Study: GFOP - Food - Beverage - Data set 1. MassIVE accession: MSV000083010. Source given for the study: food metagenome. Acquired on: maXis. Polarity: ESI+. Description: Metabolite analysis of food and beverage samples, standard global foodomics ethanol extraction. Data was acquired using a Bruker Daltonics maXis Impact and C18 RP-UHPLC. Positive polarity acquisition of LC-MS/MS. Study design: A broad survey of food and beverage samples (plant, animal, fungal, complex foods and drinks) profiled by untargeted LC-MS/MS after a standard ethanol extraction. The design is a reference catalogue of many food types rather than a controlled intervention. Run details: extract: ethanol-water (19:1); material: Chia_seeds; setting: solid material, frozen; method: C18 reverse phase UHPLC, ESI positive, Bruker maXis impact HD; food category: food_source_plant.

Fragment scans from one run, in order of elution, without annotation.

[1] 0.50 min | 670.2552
| m/z | интенсивность % |
| ---: | ---: |
| 120.081 | 17 |
| 127.039 | 5 |
| 145.047 | 5 |
| 166.087 | 33 |
| 167.091 | 4 |
| 540.010 | 4 |
| 622.029 | 100 |
| 623.030 | 25 |
| 624.037 | 5 |

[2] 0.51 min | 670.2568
| m/z | интенсивность % |
| ---: | ---: |
| 120.082 | 13 |
| 166.087 | 28 |
| 540.002 | 7 |
| 622.027 | 100 |
| 623.036 | 23 |
| 624.032 | 5 |

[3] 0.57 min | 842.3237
| m/z | интенсивность % |
| ---: | ---: |
| 172.145 | 7 |
| 176.109 | 6 |
| 275.171 | 5 |
| 292.203 | 32 |
| 438.261 | 12 |
| 600.233 | 5 |
| 600.313 | 100 |
| 601.316 | 45 |
| 602.320 | 9 |
| 762.366 | 50 |
| 763.370 | 19 |
| 764.373 | 8 |

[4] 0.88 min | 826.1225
| m/z | интенсивность % |
| ---: | ---: |
| 188.072 | 28 |
| 189.074 | 4 |
| 203.054 | 4 |
| 205.098 | 15 |
| 622.029 | 100 |
| 623.033 | 17 |

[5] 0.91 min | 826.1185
| m/z | интенсивность % |
| ---: | ---: |
| 188.071 | 23 |
| 205.098 | 14 |
| 622.029 | 100 |
| 623.031 | 16 |

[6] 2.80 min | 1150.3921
| m/z | интенсивность % |
| ---: | ---: |
| 176.108 | 5 |
| 204.102 | 7 |
| 221.129 | 5 |
| 275.176 | 7 |
| 291.062 | 4 |
| 292.205 | 70 |
| 293.208 | 21 |
| 453.116 | 10 |
| 454.125 | 4 |
| 469.118 | 8 |
| 1052.423 | 33 |
| 1053.428 | 19 |
| 1054.430 | 4 |
| 1055.438 | 6 |
| 1070.431 | 100 |
| 1071.432 | 62 |
| 1072.445 | 19 |
| 1132.378 | 13 |
| 1133.386 | 7 |
| 1150.375 | 5 |

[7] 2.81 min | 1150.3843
| m/z | интенсивность % |
| ---: | ---: |
| 155.121 | 6 |
| 172.146 | 7 |
| 176.109 | 7 |
| 221.128 | 5 |
| 275.177 | 7 |
| 291.065 | 10 |
| 292.203 | 84 |
| 293.208 | 16 |
| 453.117 | 6 |
| 470.124 | 5 |
| 1052.420 | 29 |
| 1053.425 | 21 |
| 1054.424 | 7 |
| 1070.432 | 100 |
| 1071.436 | 51 |
| 1072.430 | 21 |
| 1073.448 | 7 |
| 1132.380 | 11 |
| 1133.387 | 9 |
| 1150.401 | 6 |

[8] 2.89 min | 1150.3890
| m/z | интенсивность % |
| ---: | ---: |
| 172.146 | 10 |
| 176.108 | 9 |
| 204.102 | 7 |
| 221.131 | 5 |
| 275.175 | 8 |
| 281.081 | 6 |
| 291.067 | 11 |
| 292.203 | 99 |
| 293.206 | 20 |
| 453.119 | 16 |
| 469.115 | 7 |
| 1052.424 | 51 |
| 1053.424 | 26 |
| 1054.430 | 9 |
| 1070.431 | 100 |
| 1071.437 | 63 |
| 1072.435 | 25 |
| 1073.436 | 5 |
| 1132.379 | 14 |
| 1133.379 | 8 |
| 1150.383 | 5 |

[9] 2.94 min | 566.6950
| m/z | интенсивность % |
| ---: | ---: |
| 155.119 | 20 |
| 172.148 | 5 |
| 176.107 | 18 |
| 204.102 | 18 |
| 221.129 | 5 |
| 235.075 | 8 |
| 263.071 | 58 |
| 264.073 | 9 |
| 275.177 | 13 |
| 281.083 | 12 |
| 291.066 | 90 |
| 292.068 | 17 |
| 292.203 | 100 |
| 293.207 | 17 |
| 421.237 | 6 |
| 438.263 | 28 |
| 439.266 | 8 |
| 453.122 | 11 |
| 454.122 | 5 |

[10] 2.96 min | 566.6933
| m/z | интенсивность % |
| ---: | ---: |
| 117.104 | 5 |
| 147.041 | 8 |
| 155.121 | 18 |
| 171.149 | 5 |
| 172.149 | 6 |
| 176.109 | 12 |
| 204.102 | 21 |
| 221.131 | 9 |
| 235.075 | 5 |
| 251.068 | 4 |
| 263.072 | 55 |
| 264.074 | 19 |
| 275.180 | 11 |
| 281.079 | 16 |
| 291.066 | 94 |
| 292.071 | 15 |
| 292.204 | 100 |
| 293.204 | 20 |
| 350.663 | 5 |
| 438.267 | 20 |
| 439.275 | 5 |
| 453.122 | 9 |

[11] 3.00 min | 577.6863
| m/z | интенсивность % |
| ---: | ---: |
| 72.082 | 5 |
| 147.043 | 8 |
| 155.120 | 15 |
| 171.150 | 7 |
| 172.150 | 7 |
| 176.106 | 17 |
| 177.115 | 4 |
| 204.102 | 17 |
| 221.127 | 8 |
| 263.071 | 49 |
| 264.078 | 11 |
| 275.175 | 11 |
| 281.079 | 15 |
| 291.067 | 88 |
| 292.074 | 15 |
| 292.203 | 100 |
| 293.207 | 14 |
| 309.080 | 6 |
| 357.108 | 5 |
| 421.232 | 4 |
| 435.107 | 7 |
| 438.260 | 21 |
| 439.263 | 5 |
| 453.116 | 10 |
| 575.230 | 5 |

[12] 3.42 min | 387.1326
| m/z | интенсивность % |
| ---: | ---: |
| 193.041 | 5 |
| 195.034 | 14 |
| 213.045 | 45 |
| 214.048 | 7 |
| 231.055 | 100 |
| 232.060 | 9 |
| 249.066 | 80 |
| 250.069 | 6 |
| 387.137 | 5 |

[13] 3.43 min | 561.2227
| m/z | интенсивность % |
| ---: | ---: |
| 213.045 | 11 |
| 231.055 | 39 |
| 232.059 | 4 |
| 249.066 | 65 |
| 250.070 | 7 |
| 387.133 | 100 |
| 388.138 | 20 |

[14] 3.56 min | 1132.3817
| m/z | интенсивность % |
| ---: | ---: |
| 172.145 | 5 |
| 176.111 | 5 |
| 221.130 | 4 |
| 275.174 | 9 |
| 291.063 | 6 |
| 292.202 | 88 |
| 293.207 | 11 |
| 435.111 | 5 |
| 453.121 | 13 |
| 454.121 | 6 |
| 1034.410 | 4 |
| 1035.391 | 5 |
| 1052.422 | 100 |
| 1053.422 | 49 |
| 1054.432 | 12 |
| 1055.434 | 4 |
| 1132.375 | 13 |

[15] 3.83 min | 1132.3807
| m/z | интенсивность % |
| ---: | ---: |
| 172.144 | 5 |
| 176.107 | 5 |
| 204.103 | 6 |
| 275.176 | 6 |
| 291.067 | 10 |
| 292.203 | 66 |
| 293.206 | 11 |
| 309.076 | 5 |
| 453.119 | 11 |
| 1052.422 | 100 |
| 1053.427 | 57 |
| 1054.432 | 20 |
| 1055.436 | 4 |
| 1132.381 | 8 |

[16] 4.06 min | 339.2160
| m/z | интенсивность % |
| ---: | ---: |
| 119.082 | 3 |
| 135.082 | 4 |
| 137.058 | 5 |
| 162.067 | 4 |
| 337.198 | 13 |
| 339.215 | 100 |

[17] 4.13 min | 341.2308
| m/z | интенсивность % |
| ---: | ---: |
| 131.087 | 4 |
| 137.060 | 13 |
| 151.037 | 5 |
| 189.042 | 5 |
| 195.100 | 4 |
| 237.087 | 4 |
| 247.074 | 7 |
| 253.085 | 5 |
| 255.076 | 5 |
| 257.106 | 8 |
| 259.083 | 4 |
| 279.095 | 4 |
| 304.198 | 4 |
| 307.097 | 5 |
| 322.209 | 7 |
| 339.216 | 86 |
| 341.230 | 100 |

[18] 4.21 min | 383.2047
| m/z | интенсивность % |
| ---: | ---: |
| 141.096 | 4 |
| 247.086 | 6 |
| 381.188 | 7 |
| 383.205 | 100 |

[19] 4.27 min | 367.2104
| m/z | интенсивность % |
| ---: | ---: |
| 301.102 | 5 |
| 305.213 | 4 |
| 365.154 | 3 |
| 365.191 | 10 |
| 367.209 | 100 |

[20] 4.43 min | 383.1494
| m/z | интенсивность % |
| ---: | ---: |
| 137.059 | 14 |
| 203.084 | 16 |
| 231.082 | 24 |
| 232.089 | 9 |
| 248.083 | 37 |
| 249.085 | 14 |
| 259.077 | 12 |
| 260.083 | 8 |
| 261.089 | 9 |
| 263.107 | 47 |
| 264.110 | 11 |
| 265.087 | 10 |
| 276.081 | 22 |
| 277.084 | 18 |
| 280.108 | 12 |
| 290.099 | 7 |
| 291.103 | 100 |
| 292.107 | 33 |
| 293.081 | 33 |
| 294.087 | 7 |
| 307.097 | 9 |
| 308.104 | 29 |
| 323.129 | 90 |
| 324.131 | 12 |
| 362.232 | 10 |
| 380.248 | 10 |
| 381.186 | 8 |
| 381.244 | 7 |

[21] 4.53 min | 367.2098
| m/z | интенсивность % |
| ---: | ---: |
| 365.194 | 11 |
| 367.210 | 100 |

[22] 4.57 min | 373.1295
| m/z | интенсивность % |
| ---: | ---: |
| 119.050 | 7 |
| 121.070 | 5 |
| 131.052 | 7 |
| 133.059 | 6 |
| 134.034 | 6 |
| 135.044 | 9 |
| 147.045 | 35 |
| 149.060 | 24 |
| 151.040 | 100 |
| 161.055 | 7 |
| 178.063 | 26 |
| 179.071 | 18 |

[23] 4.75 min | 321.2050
| m/z | интенсивность % |
| ---: | ---: |
| 93.069 | 4 |
| 107.086 | 5 |
| 135.079 | 4 |
| 137.076 | 4 |
| 138.054 | 6 |
| 138.092 | 8 |
| 151.075 | 4 |
| 176.074 | 6 |
| 195.128 | 6 |
| 278.209 | 6 |
| 302.174 | 14 |
| 303.177 | 8 |
| 306.208 | 57 |
| 307.214 | 4 |
| 321.203 | 100 |

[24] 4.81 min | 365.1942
| m/z | интенсивность % |
| ---: | ---: |
| 141.132 | 3 |
| 348.261 | 5 |
| 349.207 | 3 |
| 363.179 | 12 |
| 365.193 | 100 |

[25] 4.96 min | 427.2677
| m/z | интенсивность % |
| ---: | ---: |
| 143.094 | 1 |
| 309.230 | 1 |
| 424.236 | 1 |
| 425.253 | 19 |
| 427.267 | 100 |

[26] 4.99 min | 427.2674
| m/z | интенсивность % |
| ---: | ---: |
| 425.252 | 11 |
| 427.266 | 100 |

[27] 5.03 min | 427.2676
| m/z | интенсивность % |
| ---: | ---: |
| 133.064 | 5 |
| 319.189 | 4 |
| 425.252 | 100 |
| 427.266 | 79 |

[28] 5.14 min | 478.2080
| m/z | интенсивность % |
| ---: | ---: |
| 125.098 | 7 |
| 137.062 | 12 |
| 151.042 | 6 |
| 157.068 | 6 |
| 217.088 | 8 |
| 231.087 | 5 |
| 260.093 | 7 |
| 263.106 | 15 |
| 264.112 | 7 |
| 276.078 | 9 |
| 277.086 | 7 |
| 291.102 | 48 |
| 292.110 | 11 |
| 308.104 | 10 |
| 323.129 | 100 |
| 324.132 | 30 |
| 387.209 | 6 |
| 462.324 | 15 |
| 463.328 | 5 |
| 476.300 | 15 |

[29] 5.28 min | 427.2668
| m/z | интенсивность % |
| ---: | ---: |
| 410.262 | 3 |
| 425.252 | 31 |
| 427.267 | 100 |

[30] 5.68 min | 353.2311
| m/z | интенсивность % |
| ---: | ---: |
| 105.072 | 7 |
| 107.088 | 4 |
| 111.080 | 5 |
| 149.131 | 5 |
| 159.117 | 4 |
| 351.216 | 35 |
| 353.228 | 100 |
